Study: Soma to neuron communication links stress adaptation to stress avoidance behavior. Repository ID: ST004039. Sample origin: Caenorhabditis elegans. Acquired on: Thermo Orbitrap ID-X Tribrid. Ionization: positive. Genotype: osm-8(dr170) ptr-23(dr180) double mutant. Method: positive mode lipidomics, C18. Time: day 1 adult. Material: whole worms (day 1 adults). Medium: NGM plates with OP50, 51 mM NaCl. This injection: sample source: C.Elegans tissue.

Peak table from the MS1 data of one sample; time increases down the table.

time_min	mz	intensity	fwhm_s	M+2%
14.39	769.6082	1.8e5	9	-
14.39	679.5273	1.6e5	6	-
14.39	451.4874	1.6e5	6	-
14.42	446.2748	2.2e5	28	-
14.44	686.5720	1.2e6	9	14
14.44	663.4958	1.1e6	8	11
14.44	796.6206	4.3e5	9	-
14.44	450.3062	1.6e5	21	-
14.44	297.1698	1.4e5	151	-
14.47	364.2331	4.4e5	23	-
14.47	772.5854	3.9e5	8	-
14.47	478.3891	2.8e5	21	-
14.47	352.2331	2.5e5	20	-
14.47	348.2381	2.3e5	23	-
14.47	688.5271	2.1e5	8	-
14.47	330.2276	1.8e5	56	-
14.47	446.3112	1.7e5	23	-
14.47	1317.9765	1.6e5	6	-
14.47	390.2124	1.5e5	26	-
14.47	699.5677	1.5e5	9	-
14.47	748.5249	1.4e5	6	-
14.47	390.2851	1.4e5	20	-
14.49	408.2592	3.5e5	21	-
14.49	834.5982	3.2e5	9	-
14.49	740.5587	2.9e5	14	-
14.49	392.2644	2.8e5	24	-
14.49	870.6696	2.2e5	9	-
14.49	478.3010	2.0e5	23	-
14.49	641.5145	1.6e5	8	-
14.52	714.5433	1.5e6	12	-
14.52	766.5358	4.7e5	9	-
14.52	850.6317	4.0e5	9	-
14.52	756.5537	2.6e5	9	-
14.52	506.3324	1.7e5	23	-
14.54	728.5587	6.1e5	11	-
14.54	794.6055	5.5e5	8	-
14.54	1488.0996	4.5e5	8	-
14.54	290.1598	2.9e5	300	-
14.54	274.1649	2.1e5	265	-
14.54	434.2748	2.1e5	23	-
